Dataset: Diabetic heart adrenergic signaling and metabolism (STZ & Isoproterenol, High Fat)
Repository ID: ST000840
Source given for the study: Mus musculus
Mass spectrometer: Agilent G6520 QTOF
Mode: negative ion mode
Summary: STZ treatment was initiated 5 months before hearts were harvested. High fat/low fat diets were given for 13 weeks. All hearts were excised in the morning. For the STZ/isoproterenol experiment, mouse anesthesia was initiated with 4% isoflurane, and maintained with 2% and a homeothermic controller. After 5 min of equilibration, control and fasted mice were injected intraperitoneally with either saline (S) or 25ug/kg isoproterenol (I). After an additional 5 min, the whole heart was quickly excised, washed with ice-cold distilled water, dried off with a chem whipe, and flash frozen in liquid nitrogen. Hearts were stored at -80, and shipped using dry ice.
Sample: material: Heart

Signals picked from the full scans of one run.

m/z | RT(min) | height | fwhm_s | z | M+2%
390.256 | 15.61 | 2.2e3 | 287 | - | -
515.289 | 15.61 | 1.7e3 | 20 | - | -
501.268 | 15.64 | 1.7e3 | 150 | - | -
807.991 | 15.72 | 1.7e3 | 277 | - | -
347.096 | 15.72 | 1.6e3 | 15 | - | -
463.276 | 15.76 | 2.0e3 | 28 | - | -
339.036 | 16.05 | 1.8e3 | 143 | - | -
501.267 | 16.05 | 1.6e3 | 42 | - | -
488.284 | 16.12 | 2.1e3 | 76 | - | -
503.278 | 16.35 | 2.4e3 | 261 | - | -
463.277 | 16.37 | 2.3e3 | 39 | - | -
449.292 | 16.44 | 2.7e3 | 300 | - | -
434.299 | 16.54 | 2.5e3 | 218 | - | -
327.023 | 16.82 | 2.1e3 | 127 | - | -
272.885 | 16.83 | 1.6e3 | 78 | - | -
174.958 | 16.85 | 1.7e3 | 10 | - | -
487.285 | 16.87 | 5.6e3 | 329 | - | -
339.037 | 16.87 | 1.6e3 | 65 | - | -
462.275 | 17.03 | 1.8e3 | 36 | - | -
488.285 | 17.07 | 2.2e3 | 65 | - | -
473.280 | 17.10 | 1.8e3 | 108 | - | -
807.991 | 17.18 | 1.8e3 | 146 | - | -
433.298 | 17.21 | 8.2e3 | 291 | - | -
489.280 | 17.33 | 3.6e3 | 311 | - | -
488.285 | 17.43 | 2.1e3 | 79 | - | -
287.914 | 17.48 | 2.6e3 | 128 | - | -
463.273 | 17.51 | 2.9e3 | 133 | - | -
435.285 | 17.58 | 2.0e3 | 149 | - | -
450.313 | 17.65 | 1.6e3 | 96 | - | -
473.276 | 17.68 | 1.6e3 | 13 | - | -
461.273 | 17.75 | 5.7e3 | 248 | - | -
408.284 | 17.75 | 2.5e3 | 216 | - | -
473.280 | 17.75 | 1.7e3 | 28 | - | -
198.956 | 17.81 | 2.2e3 | 240 | - | -
327.022 | 17.86 | 1.6e3 | 52 | - | -
407.282 | 17.89 | 8.3e3 | 231 | - | -
173.959 | 17.91 | 2.1e3 | 247 | - | -
503.279 | 17.93 | 2.0e3 | 55 | - | -
462.274 | 18.08 | 2.0e3 | 97 | - | -
312.907 | 18.23 | 1.8e3 | 138 | - | -
489.281 | 18.24 | 3.1e3 | 33 | - | -
196.905 | 18.24 | 2.6e3 | 199 | - | -
268.903 | 18.24 | 2.1e3 | 184 | - | -
310.904 | 18.26 | 4.0e3 | 175 | - | -
287.913 | 18.26 | 2.8e3 | 71 | - | -
366.888 | 18.26 | 1.9e3 | 154 | - | -
258.923 | 18.29 | 4.5e3 | 229 | - | -
210.933 | 18.34 | 5.1e3 | 375 | - | -
233.926 | 18.36 | 6.4e3 | 248 | - | -
292.893 | 18.36 | 5.6e3 | 194 | - | -
136.938 | 18.38 | 3.9e3 | 240 | - | -
214.916 | 18.38 | 3.0e3 | 256 | 1 | 20
286.914 | 18.46 | 1.6e4 | 260 | - | -
205.073 | 18.46 | 1.7e3 | 11 | - | -
364.891 | 18.47 | 3.6e3 | 150 | - | -
174.958 | 18.47 | 2.0e3 | 81 | - | -
232.926 | 18.49 | 3.8e4 | 261 | - | -
172.959 | 18.49 | 1.6e4 | 267 | - | -
173.959 | 18.51 | 1.9e3 | 20 | - | -
288.911 | 18.52 | 7.7e3 | 262 | - | -
208.936 | 18.56 | 1.2e4 | 357 | - | -
272.885 | 18.56 | 1.8e3 | 11 | - | -
234.924 | 18.61 | 5.7e3 | 268 | - | -
275.222 | 18.62 | 2.8e3 | 177 | - | -
336.900 | 18.64 | 2.7e3 | 77 | - | -
366.890 | 18.64 | 1.9e3 | 21 | - | -
209.936 | 18.64 | 1.7e3 | 218 | - | -
488.287 | 18.66 | 1.6e3 | 10 | - | -
154.949 | 18.67 | 1.0e4 | 262 | - | -
487.293 | 18.74 | 4.0e3 | 11 | - | -
489.291 | 18.74 | 2.6e3 | 11 | - | -
463.282 | 18.76 | 2.2e3 | 13 | - | -
207.083 | 18.79 | 2.9e3 | 6 | - | -
116.021 | 18.79 | 2.0e3 | 6 | - | -
210.946 | 18.79 | 1.6e3 | 4 | - | -
462.285 | 18.79 | 1.6e3 | 6 | - | -
133.028 | 18.81 | 1.3e5 | 4 | 1 | 1
71.025 | 18.81 | 9.2e3 | 7 | 1 | -
275.036 | 18.81 | 4.7e3 | 8 | - | -
74.036 | 18.81 | 2.2e3 | 6 | - | -
313.981 | 18.81 | 2.1e3 | 7 | - | -
279.050 | 18.81 | 1.9e3 | 7 | - | -
137.040 | 18.82 | 2.7e4 | 8 | - | -
198.967 | 18.82 | 2.5e3 | 8 | - | -
241.014 | 18.82 | 2.5e3 | 11 | - | -
315.978 | 18.82 | 1.8e3 | 9 | - | -
712.144 | 18.84 | 6.5e3 | 12 | 1 | -
696.148 | 18.84 | 3.5e3 | 12 | 1 | -
134.906 | 18.84 | 1.7e3 | 8 | - | -
407.292 | 18.86 | 7.6e3 | 10 | - | -
136.949 | 18.87 | 2.5e3 | 7 | - | -
275.232 | 18.87 | 2.0e3 | 9 | - | -
433.307 | 18.89 | 6.0e3 | 10 | - | -
503.280 | 18.89 | 1.9e3 | 67 | - | -
461.281 | 18.91 | 4.9e3 | 9 | - | -
434.298 | 18.92 | 2.3e3 | 141 | - | -
407.282 | 18.94 | 6.9e3 | 159 | - | -
698.126 | 18.94 | 4.2e3 | 11 | 1 | 8
210.935 | 18.94 | 3.9e3 | 8 | - | -
678.100 | 18.94 | 1.6e3 | 13 | 1 | -
